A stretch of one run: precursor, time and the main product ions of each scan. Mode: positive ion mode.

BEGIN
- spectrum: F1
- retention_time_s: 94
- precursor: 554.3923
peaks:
184.0736:133 478.3281:86 496.3401:999
554.3932:119
END

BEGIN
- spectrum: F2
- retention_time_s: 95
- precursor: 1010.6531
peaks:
104.1077:7 459.2477:13 496.3416:27
497.3385:7 510.3558:9 515.3076:6
518.3231:148 519.3272:8 544.3423:10
762.9730:25 811.4858:14 926.5296:15
1010.6477:999
END

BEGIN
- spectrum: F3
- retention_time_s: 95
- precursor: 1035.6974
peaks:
459.2492:58 496.3394:999 497.3434:658
518.3215:481 519.3270:262 787.9787:43
1013.6595:201 1014.6580:152
END

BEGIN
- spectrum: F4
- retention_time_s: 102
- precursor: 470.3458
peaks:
89.0616:239 133.0862:343 134.0887:105
135.0899:105 177.1114:163 283.1739:419
284.1789:999 285.1803:869 362.2255:233
370.7372:256 398.3596:78 406.3737:99
416.3659:621 417.3395:151 434.3729:699
435.3444:94 452.3806:206 453.3675:866
END

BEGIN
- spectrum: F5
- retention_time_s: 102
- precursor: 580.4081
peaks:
184.0729:108 504.3441:66 522.3558:999
580.4066:166
END

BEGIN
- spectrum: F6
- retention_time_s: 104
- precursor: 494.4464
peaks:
86.0967:170 88.1137:999 163.0201:94
164.0118:78 228.9994:148 283.1699:164
413.0954:149 430.3565:101 434.2801:102
435.2715:313 435.2942:140 441.3492:103
458.3618:131 459.3699:353 476.3896:160
477.2922:93 477.3065:240 477.3744:107
END

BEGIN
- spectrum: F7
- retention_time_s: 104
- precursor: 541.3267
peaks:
104.1092:95 184.0737:61 219.1757:137
281.2469:92 319.2245:40 339.2921:46
457.2076:50 469.4178:54 487.4125:125
488.4218:107 504.3444:127 505.4243:138
506.4222:100 523.3560:59 523.4311:269
523.4496:38 524.4373:43 541.3273:999
END

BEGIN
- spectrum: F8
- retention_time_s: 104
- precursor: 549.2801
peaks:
59.0635:99 81.0712:9 104.1092:10
133.0618:28 184.0729:121 185.0726:31
220.1288:6 251.9632:13 437.1940:89
489.2708:9 490.2484:18 531.3597:14
532.1816:34 532.2166:24 532.2833:14
549.2853:999
END

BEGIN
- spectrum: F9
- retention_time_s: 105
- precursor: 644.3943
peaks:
88.1142:92 89.0634:34 119.0869:21
133.0873:48 221.1351:15 421.3755:15
437.2028:20 459.2804:167 461.2961:16
584.2782:35 584.3326:24 585.3186:62
600.2980:36 627.2974:80 627.4616:28
627.4827:18 642.4545:19 644.3958:999
END

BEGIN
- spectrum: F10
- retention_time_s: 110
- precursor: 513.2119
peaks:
184.0730:43 457.1518:999 496.4080:63
513.2125:330
END

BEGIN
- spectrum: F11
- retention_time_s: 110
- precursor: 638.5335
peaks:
184.0735:169 185.0765:15 325.2064:12
411.3088:15 459.2506:12 511.3622:13
557.4591:50 575.4662:108 578.3141:68
578.3736:21 578.4089:14 579.4039:24
593.4672:33 603.4106:14 620.4420:16
621.4650:11 636.3608:15 638.5308:999
END

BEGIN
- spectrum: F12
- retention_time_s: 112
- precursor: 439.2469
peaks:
133.0652:46 135.0809:78 207.1018:53
263.1271:91 319.1950:999 379.2174:118
439.2475:965
END

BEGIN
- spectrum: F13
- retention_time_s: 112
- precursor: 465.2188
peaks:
119.0869:114 131.0850:51 197.0722:59
213.0479:85 219.1129:61 220.1243:353
223.1501:119 235.1474:999 236.1533:48
237.1642:340 259.0143:182 281.1049:70
289.2227:56 313.1322:113 331.1465:640
411.3326:50 448.3580:59 465.2210:281
END

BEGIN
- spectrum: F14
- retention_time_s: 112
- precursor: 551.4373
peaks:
59.0619:163 119.0839:203 119.0997:84
120.0916:118 184.0755:70 230.0014:62
235.1370:79 237.1609:253 238.1693:95
309.1215:72 414.2037:63 491.3055:171
492.2239:308 492.2706:103 511.2754:93
533.3548:166 534.2913:999 534.3755:48
END

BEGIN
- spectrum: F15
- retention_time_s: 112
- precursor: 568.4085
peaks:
184.0731:120 492.3435:67 510.3562:999
568.4082:156
END

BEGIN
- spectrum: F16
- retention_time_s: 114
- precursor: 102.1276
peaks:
57.0729:15 58.0673:20 60.0482:355
60.0840:242 74.1001:16 102.1301:999
END

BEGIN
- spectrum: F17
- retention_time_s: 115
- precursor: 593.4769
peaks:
184.0721:47 277.2193:90 278.2212:65
279.2315:114 319.2810:49 389.3402:73
403.3583:56 462.3633:44 492.3441:61
510.3557:186 533.3098:47 533.3447:168
548.2713:65 557.4613:246 558.4568:492
575.4640:624 576.4651:139 593.4717:999
END

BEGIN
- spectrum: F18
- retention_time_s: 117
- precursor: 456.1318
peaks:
196.9373:43 299.0269:103 327.2904:29
349.2249:30 369.0636:85 399.0798:702
415.1110:625 433.1241:76 443.1120:51
456.1367:999
END

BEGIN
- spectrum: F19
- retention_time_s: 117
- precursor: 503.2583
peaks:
83.0509:36 129.0705:23 133.0697:45
171.1186:44 229.0021:35 257.0617:24
283.1067:51 313.1198:315 391.1288:60
444.2685:21 447.1948:490 467.3954:58
485.3998:22 503.2577:999
END

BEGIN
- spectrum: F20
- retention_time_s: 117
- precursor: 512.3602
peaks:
86.0974:6 104.1082:32 105.1112:15
125.0005:8 184.0741:137 185.0768:62
186.0790:45 327.2039:9 329.2986:8
456.1358:10 477.3953:11 494.3498:108
495.3999:10 512.3624:999
END

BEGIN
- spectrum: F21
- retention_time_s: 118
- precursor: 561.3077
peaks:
59.0643:106 449.1802:8 473.2591:26
544.4670:13 561.3096:999
END

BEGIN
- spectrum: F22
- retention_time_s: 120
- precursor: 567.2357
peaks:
59.0637:139 213.0585:25 319.2052:16
377.3426:50 406.3680:18 465.1821:20
466.1803:20 489.3243:16 504.4062:16
505.2307:16 507.2759:16 509.3796:33
522.2472:27 526.2515:42 532.4521:20
549.4515:45 550.4571:30 567.2382:999
END

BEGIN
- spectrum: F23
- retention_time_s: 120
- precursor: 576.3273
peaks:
88.1148:224 119.0876:366 133.0668:88
263.1299:157 307.1196:52 397.2027:155
411.1815:81 531.2756:853 576.3289:999
END

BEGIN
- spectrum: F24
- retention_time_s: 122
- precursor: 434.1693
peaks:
147.0189:89 147.1185:65 148.1200:114
160.0860:77 216.1434:156 223.0515:118
224.0566:213 244.1785:84 244.9956:189
245.9991:79 272.2090:222 279.1156:65
280.1172:262 321.0265:351 322.0345:361
336.1785:526 377.0914:227 378.0957:999
END

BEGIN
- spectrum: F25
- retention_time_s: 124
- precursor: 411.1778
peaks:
89.0631:49 133.0656:549 135.0768:60
296.1861:186 369.1238:79 411.1796:999
END

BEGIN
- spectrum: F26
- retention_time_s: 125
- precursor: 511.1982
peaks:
184.0752:31 455.1349:453 493.3487:20
511.1985:999
END

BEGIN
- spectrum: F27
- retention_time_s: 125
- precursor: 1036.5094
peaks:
119.0861:40 397.2008:66 531.2740:999
548.3004:413 1036.5077:315
END

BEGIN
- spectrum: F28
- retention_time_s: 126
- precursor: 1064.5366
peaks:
531.2737:174 576.3270:999 1064.5287:115
END

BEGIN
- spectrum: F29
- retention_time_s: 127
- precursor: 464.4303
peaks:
74.0969:39 88.1138:825 171.1392:727
173.0195:47 223.1702:83 292.2990:882
310.3087:630 383.3298:42 390.2751:162
401.3345:77 401.3488:77 411.3302:261
429.3349:318 446.3018:542 446.3844:53
447.3488:225 464.4314:999
END

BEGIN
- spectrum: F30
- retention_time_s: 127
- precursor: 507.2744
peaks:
147.0206:75 321.0291:203 322.0324:182
377.0915:334 378.0961:692 433.1535:131
434.1583:527 490.2206:999
END

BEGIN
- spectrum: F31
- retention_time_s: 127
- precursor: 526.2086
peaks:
184.0735:110 185.0760:51 223.0521:40
453.1249:122 509.1855:999 526.2112:65
END

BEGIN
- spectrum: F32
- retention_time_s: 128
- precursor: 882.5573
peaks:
195.1230:333 377.3271:667 394.3545:999
531.2743:141 532.2775:200 533.2845:186
548.3022:53 549.3082:90 550.3081:98
882.5545:311
END

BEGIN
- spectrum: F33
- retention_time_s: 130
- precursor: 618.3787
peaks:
88.1134:264 531.2714:17 618.3776:999
END

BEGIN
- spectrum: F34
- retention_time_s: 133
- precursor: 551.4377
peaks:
119.0850:122 120.0890:67 238.1671:66
295.1941:957 534.2912:483 551.4366:999
END

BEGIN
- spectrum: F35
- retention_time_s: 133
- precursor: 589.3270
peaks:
59.0629:132 311.2216:7 531.2784:9
587.4639:9 589.3258:999
END

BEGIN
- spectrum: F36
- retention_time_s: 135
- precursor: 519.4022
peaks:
239.1605:85 243.2162:17 303.2307:28
359.2562:20 403.3599:18 405.3009:22
459.2003:111 460.2636:52 460.2912:17
463.1959:23 465.3716:16 466.3718:47
483.3884:34 501.3972:119 502.2183:41
502.4004:22 502.4144:30 519.4019:999
END

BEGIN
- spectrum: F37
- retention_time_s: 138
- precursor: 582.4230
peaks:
184.0736:106 506.3599:74 524.3713:999
582.4253:125
END

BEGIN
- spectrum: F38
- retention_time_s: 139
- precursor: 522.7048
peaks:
104.1073:123 104.1119:164 184.0739:952
237.1823:247 469.3986:999 486.4028:354
504.4018:270 504.4254:270 505.4039:180
505.4293:676
END

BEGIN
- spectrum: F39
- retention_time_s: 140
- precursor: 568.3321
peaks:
465.2345:999 506.3515:45 510.3618:74
523.4355:48 524.3588:86 533.4590:131
551.4603:55 568.3343:195
END

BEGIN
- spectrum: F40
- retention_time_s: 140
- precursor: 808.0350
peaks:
487.2799:227 546.3521:999 808.0336:224
END

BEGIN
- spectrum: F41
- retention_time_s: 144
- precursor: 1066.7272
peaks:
487.2793:74 524.3737:62 546.3531:999
547.3563:79 548.3641:42
END

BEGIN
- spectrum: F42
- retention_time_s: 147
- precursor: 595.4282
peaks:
277.2151:11 279.2312:25 315.2558:11
316.2022:37 375.3596:11 391.3569:34
405.3733:17 417.3389:13 421.3668:11
435.3484:36 523.4524:11 541.4597:16
559.4712:110 560.4720:91 577.4829:219
578.4875:30 595.4312:999
END

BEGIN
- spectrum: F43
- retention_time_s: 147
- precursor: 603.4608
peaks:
321.2096:750 603.4661:999
END

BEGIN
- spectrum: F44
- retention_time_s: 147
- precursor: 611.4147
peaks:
184.0680:10 219.1772:13 263.2389:15
279.2346:15 295.2228:13 297.2431:13
465.2357:22 491.3426:15 524.3547:14
524.3734:38 526.2834:52 530.4623:13
553.2460:21 558.4674:21 576.4671:110
593.4717:12 594.4757:134 611.4135:999
END

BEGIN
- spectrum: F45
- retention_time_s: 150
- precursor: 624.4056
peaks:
59.0630:227 88.1196:44 184.0727:38
520.1843:22 546.3678:66 561.3698:90
561.4684:67 561.4825:22 564.3177:135
566.4022:67 571.4755:136 589.4225:69
589.4468:92 589.4910:69 607.3808:47
607.4069:70 624.4036:999
END

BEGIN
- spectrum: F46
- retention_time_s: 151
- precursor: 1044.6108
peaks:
391.2842:61 391.3415:52 408.3692:88
581.2410:107 637.3038:999 654.3307:412
1044.6071:206
END

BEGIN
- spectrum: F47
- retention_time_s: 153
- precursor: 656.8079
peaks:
525.1786:82 527.1870:83 581.2411:334
582.2441:94 583.2484:357 584.2510:62
637.3051:993 638.3098:64 639.3125:999
640.3177:273 654.3323:117 656.8095:249
END

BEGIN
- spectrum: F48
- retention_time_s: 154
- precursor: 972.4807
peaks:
581.2430:170 637.3048:999 638.3126:104
654.3316:318 972.4811:206
END

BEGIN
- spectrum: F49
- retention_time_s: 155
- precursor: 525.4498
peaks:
86.0955:46 104.1083:160 125.0014:63
184.0748:999 185.0764:270 337.0303:48
342.3136:76 413.0603:64 469.1178:240
471.4257:63 489.4391:74 507.3653:508
507.4352:43 525.4486:69
END

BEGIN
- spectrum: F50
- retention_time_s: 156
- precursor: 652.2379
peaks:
184.0703:58 579.2339:83 581.2397:53
635.2908:999
END

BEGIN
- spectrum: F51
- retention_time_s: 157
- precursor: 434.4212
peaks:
88.1125:999 416.3707:111 434.4204:830
END

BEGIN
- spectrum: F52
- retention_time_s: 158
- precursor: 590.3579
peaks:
59.0634:760 60.0662:61 119.0863:248
133.0641:45 263.1272:89 307.1184:43
397.2029:107 411.1816:55 531.2700:999
555.4431:96 573.4504:150
END

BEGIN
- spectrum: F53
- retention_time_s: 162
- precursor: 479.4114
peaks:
88.1134:999 89.1164:232 419.2565:42
END

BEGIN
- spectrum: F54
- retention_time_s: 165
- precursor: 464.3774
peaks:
74.0979:561 88.1115:40 88.1151:32
184.0769:97 383.3282:66 401.3385:152
429.3184:52 429.3296:131 447.3436:125
464.3781:999
END

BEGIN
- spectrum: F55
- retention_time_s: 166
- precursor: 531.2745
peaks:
119.0860:564 133.0649:119 235.1478:27
263.1268:103 307.1168:46 397.1995:113
411.1796:77 531.2740:999
END

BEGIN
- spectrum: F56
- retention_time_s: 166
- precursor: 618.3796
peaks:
88.1133:402 531.2729:33 618.3769:999
END

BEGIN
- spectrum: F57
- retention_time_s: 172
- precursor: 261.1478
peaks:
98.9761:999 99.9819:184 99.9873:119
139.9996:87 141.0009:190 141.0086:58
158.9955:465 159.0345:155 160.0395:155
178.0937:98 191.0771:51 191.0906:102
201.0614:314 219.1210:109
END

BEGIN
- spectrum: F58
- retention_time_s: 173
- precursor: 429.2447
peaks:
88.1131:95 262.8756:61 342.1884:47
369.2398:97 429.2395:999
END

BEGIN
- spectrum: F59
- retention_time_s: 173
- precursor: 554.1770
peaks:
207.0302:112 223.0633:323 266.9976:240
281.0517:219 297.0832:73 355.0715:849
371.0990:999 419.1764:75 420.1849:171
503.1136:50 519.1364:49 537.1514:80
554.1780:321
END

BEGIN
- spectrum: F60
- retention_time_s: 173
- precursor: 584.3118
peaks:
159.0806:166 175.0167:38 231.0790:60
483.1900:94 539.2560:837 549.4520:63
567.4624:142 584.3102:999
END

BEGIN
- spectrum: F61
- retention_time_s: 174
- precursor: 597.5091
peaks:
59.0619:134 219.1751:119 263.2338:170
281.2460:453 299.2610:107 317.2720:194
404.3555:120 455.1346:358 526.4738:87
534.4589:98 537.2823:283 544.4748:256
561.4864:317 562.4902:999 579.4393:118
579.4944:601 580.4929:110 580.5138:77
END

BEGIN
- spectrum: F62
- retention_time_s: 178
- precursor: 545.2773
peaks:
165.0305:45 183.0409:153 229.0027:340
379.1089:116 435.1692:999 545.2820:327
END

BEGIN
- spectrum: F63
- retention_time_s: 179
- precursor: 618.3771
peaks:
88.1133:446 161.1338:38 338.2305:19
531.2794:32 573.3199:84 618.3765:999
END

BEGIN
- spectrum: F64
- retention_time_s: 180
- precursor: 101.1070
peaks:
55.0630:20 56.0624:164 59.0630:480
60.0493:82 84.0895:64 101.1093:999
END

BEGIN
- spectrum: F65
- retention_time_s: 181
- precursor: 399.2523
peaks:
59.0606:42 88.1100:66 101.0991:78
143.0088:112 199.0698:807 225.0883:70
256.9565:75 256.9628:112 299.1594:999
312.1582:55 338.9662:200 381.3134:122
END

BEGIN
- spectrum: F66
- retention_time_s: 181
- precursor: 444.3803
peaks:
57.0766:47 59.0630:361 134.1028:54
185.1184:85 199.0736:88 315.1764:194
324.2310:183 335.3005:86 363.3562:149
367.3138:120 381.3836:91 395.3235:93
399.2430:406 402.2019:157 409.3671:221
427.3036:194 427.3259:97 444.3760:999
END

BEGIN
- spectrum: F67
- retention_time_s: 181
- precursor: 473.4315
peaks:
59.0634:118 88.1125:90 219.1679:45
305.1867:40 413.2662:999 456.2720:41
473.4309:42
END

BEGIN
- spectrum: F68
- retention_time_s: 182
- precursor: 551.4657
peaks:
121.0950:48 141.0440:82 151.1422:43
279.2325:43 417.3705:53 479.4215:57
487.4683:57 515.4391:253 515.4719:59
533.4546:999 534.2630:40 534.2999:180
534.4066:80 551.4666:563
END

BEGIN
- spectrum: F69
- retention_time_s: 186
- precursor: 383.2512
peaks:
323.2259:999 383.2551:559
END

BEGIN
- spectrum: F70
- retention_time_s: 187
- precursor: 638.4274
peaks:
59.0637:131 363.1621:19 377.0839:8
419.2311:9 475.2928:11 518.3621:9
526.1694:18 553.2600:17 581.2390:12
582.2552:27 593.3587:63 594.4598:7
602.3577:10 603.4858:7 603.5004:15
621.2778:11 621.3140:74 638.4212:999
END

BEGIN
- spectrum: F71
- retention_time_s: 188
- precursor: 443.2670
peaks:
309.2115:370 323.2269:999 383.2474:177
END

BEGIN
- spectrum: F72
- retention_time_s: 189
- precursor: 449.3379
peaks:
59.0635:607 104.9938:34 367.2813:352
389.2613:108 414.3195:29 449.3379:999
END

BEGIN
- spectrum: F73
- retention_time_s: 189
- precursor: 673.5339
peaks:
329.2432:999 367.2823:184 389.2607:56
613.4981:47 673.5331:644
END

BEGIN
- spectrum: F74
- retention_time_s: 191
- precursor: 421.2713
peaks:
113.0000:207 169.0259:742 309.2117:94
326.0360:62 338.2155:79 339.2057:119
421.2706:999
END

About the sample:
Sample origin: Homo sapiens
Sample: method: reversed-phase LC-MS, positive mode, QTOF; treatment: peak exercise; clinical group: scleroderma, low risk of PAH; material: plasma
Study: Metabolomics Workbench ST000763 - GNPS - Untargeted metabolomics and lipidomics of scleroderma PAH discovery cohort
